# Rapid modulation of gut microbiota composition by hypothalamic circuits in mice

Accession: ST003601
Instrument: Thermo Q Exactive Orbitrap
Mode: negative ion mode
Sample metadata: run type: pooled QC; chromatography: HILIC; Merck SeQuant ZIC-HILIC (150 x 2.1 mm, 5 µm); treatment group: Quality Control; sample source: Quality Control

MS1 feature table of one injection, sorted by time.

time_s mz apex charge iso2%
1504 183.849 3.4e4 - -
1504 138.861 3.4e4 - -
1508 187.873 7.2e4 - -
1511 188.896 1.4e5 - -
1511 182.997 1.0e5 - -
1514 209.950 1.9e5 - -
1514 224.909 1.7e5 - -
1514 275.906 9.3e4 - -
1514 185.058 4.3e4 - -
1514 243.062 3.9e4 - -
1514 192.856 3.2e4 - -
1514 451.271 2.4e4 - -
1517 91.028 3.6e5 - -
1517 82.947 4.1e4 - -
1517 143.072 3.7e4 - -
1517 224.828 2.8e4 - -
1520 112.042 4.9e4 - -
1520 159.987 2.9e4 - -
1524 91.991 6.9e4 - -
1524 423.275 5.4e4 - -
1524 130.993 5.0e4 - -
1524 327.233 4.6e4 - -
1527 239.904 1.3e5 - -
1527 197.853 1.2e5 - -
1527 195.856 1.1e5 - -
1527 172.831 9.9e4 - -
1527 195.907 7.4e4 - -
1527 165.838 5.9e4 - -
1527 91.034 3.3e4 - -
1527 140.037 3.3e4 - -
1530 212.885 4.7e5 - -
1530 168.888 2.6e5 - -
1530 215.881 2.4e5 - -
1530 146.940 2.2e5 - -
1530 182.998 1.3e5 - -
1530 187.855 7.9e4 - -
1530 131.073 7.2e4 - -
1530 113.026 5.7e4 - -
1530 326.904 5.6e4 - -
1530 139.874 3.7e4 - -
1530 184.903 3.2e4 - -
1530 310.931 3.1e4 - -
1530 292.986 2.7e4 - -
1533 68.996 4.5e5 - -
1533 168.837 1.6e5 - -
1533 182.981 1.1e5 - -
1533 217.878 8.4e4 - -
1533 188.934 6.0e4 - -
1533 265.877 5.8e4 - -
1533 155.875 4.3e4 - -
1533 256.822 4.3e4 - -
1533 174.830 4.2e4 - -
1533 146.029 4.0e4 - -
1533 236.954 3.7e4 - -
1533 244.897 3.0e4 - -
1536 91.028 3.9e5 - -
1536 90.994 1.4e5 - -
1536 187.871 9.6e4 - -
1536 199.888 7.0e4 - -
1536 235.926 6.1e4 - -
1536 264.880 4.4e4 - -
1536 119.036 3.5e4 - -
1536 185.094 2.7e4 - -
1536 192.960 2.5e4 - -
1540 188.859 4.4e4 - -
1540 157.972 3.8e4 - -
1543 125.874 4.1e4 - -
1543 153.901 3.7e4 - -
1546 122.896 3.4e5 - -
1546 170.885 9.2e4 - -
1546 213.917 8.1e4 - -
1546 62.985 4.2e4 - -
1546 164.958 3.4e4 - -
1549 170.834 2.0e5 - -
1549 194.104 7.8e4 - -
1549 115.041 5.7e4 - -
1549 160.880 3.9e4 - -
1549 403.307 3.7e4 - -
1549 74.025 3.5e4 - -
1553 124.892 1.1e5 - -
1553 188.950 7.6e4 - -
1553 299.931 4.4e4 - -
1553 313.098 4.2e4 - -
1553 138.032 3.4e4 - -
1556 199.850 7.1e4 - -
1556 486.876 4.6e4 - -
1556 144.031 4.5e4 - -
1559 116.037 2.5e5 - -
1559 185.058 6.7e4 - -
1559 134.051 4.5e4 - -
1562 172.959 1.1e5 - -
1562 191.863 6.9e4 - -
1562 195.052 6.0e4 - -
1562 178.921 5.9e4 - -
1562 183.005 5.6e4 - -
1562 165.057 2.5e4 - -
1565 186.898 5.1e5 - -
1565 190.859 2.3e5 - -
1565 240.902 1.5e5 - -
1565 146.984 1.0e5 - -
1565 126.882 7.7e4 - -
1565 61.986 7.3e4 - -
1565 163.930 4.4e4 - -
1569 265.851 7.0e4 - -
1569 258.819 7.0e4 - -
1569 94.012 6.8e4 - -
1569 292.896 3.7e4 - -
1569 153.032 3.4e4 - -
1569 124.042 3.0e4 - -
1569 137.047 2.9e4 - -
1572 68.996 4.7e5 - -
1572 90.990 9.9e4 - -
1572 139.874 5.3e4 - -
1572 154.929 3.8e4 - -
1572 146.029 3.4e4 - -
1575 92.011 1.0e5 - -
1575 210.868 5.7e4 - -
1575 194.083 5.3e4 - -
1575 255.922 5.0e4 - -
1575 299.919 4.5e4 - -
1575 351.903 4.3e4 - -
1578 91.027 3.9e5 - -
1578 282.841 5.0e4 - -
1578 143.036 3.6e4 - -
1578 183.056 3.5e4 - -
1581 207.919 2.4e5 - -
1581 197.890 2.1e5 - -
1581 187.853 9.9e4 - -
1581 130.993 7.1e4 - -
1581 299.931 5.8e4 - -
1581 271.227 4.1e4 - -
1581 236.954 3.8e4 - -
1581 182.923 3.6e4 - -
1581 118.017 3.4e4 - -
1585 141.869 4.6e5 - -
1585 158.848 3.4e5 - -
1585 143.866 2.8e5 - -
1585 166.834 1.8e5 - -
1585 163.841 1.5e5 - -
1585 136.036 7.9e4 - -
1585 265.877 5.5e4 - -
1585 272.912 4.6e4 - -
1585 459.857 4.5e4 - -
1585 326.903 4.4e4 - -
1585 193.855 3.7e4 - -
1585 243.010 3.7e4 - -
1585 103.005 3.5e4 - -
1585 127.053 3.4e4 - -
1588 181.948 9.0e4 - -
1588 214.892 7.4e4 - -
1588 91.017 7.0e4 - -
1588 189.850 5.5e4 - -
1588 228.904 5.4e4 - -
1588 101.026 5.1e4 - -
1588 90.934 3.5e4 - -
1591 213.911 5.5e4 - -
1591 403.307 4.2e4 - -
1591 88.005 4.1e4 - -
1591 172.942 3.2e4 - -
1594 68.996 5.0e5 - -
1594 146.975 3.4e4 - -
1594 174.042 2.9e4 - -
1598 213.884 2.0e5 - -
1598 453.305 6.1e4 - -
1598 248.887 6.1e4 - -
1598 266.925 5.4e4 - -
1598 145.863 4.4e4 - -
1598 73.971 4.0e4 - -
1598 238.932 4.0e4 - -
1604 182.983 2.3e5 - -
1604 163.874 1.3e5 - -
1604 145.951 8.2e4 - -
1604 92.011 7.2e4 - -
1604 90.987 6.6e4 - -
1604 192.067 6.6e4 - -
1604 125.874 4.4e4 - -
1604 365.832 3.5e4 - -
1604 666.163 3.4e4 - -
1604 138.861 3.4e4 - -
1604 432.839 3.0e4 - -
1607 91.022 5.9e4 - -
1607 193.036 4.1e4 - -
1607 144.047 4.0e4 - -
1607 160.880 3.8e4 - -
1607 190.856 3.7e4 - -
1607 245.903 3.6e4 - -
1607 467.301 3.5e4 - -
1607 201.907 2.3e4 - -
1610 146.973 9.3e4 - -
1610 159.973 8.3e4 - -
1610 220.927 4.9e4 - -
1610 130.089 4.8e4 - -
1610 115.016 4.3e4 - -
1610 175.982 3.7e4 - -
1610 434.835 3.1e4 - -
1610 202.930 2.8e4 - -
1613 68.996 5.6e5 - -
1613 90.981 3.3e5 - -
1613 183.000 9.0e4 - -
1613 112.042 3.9e4 - -
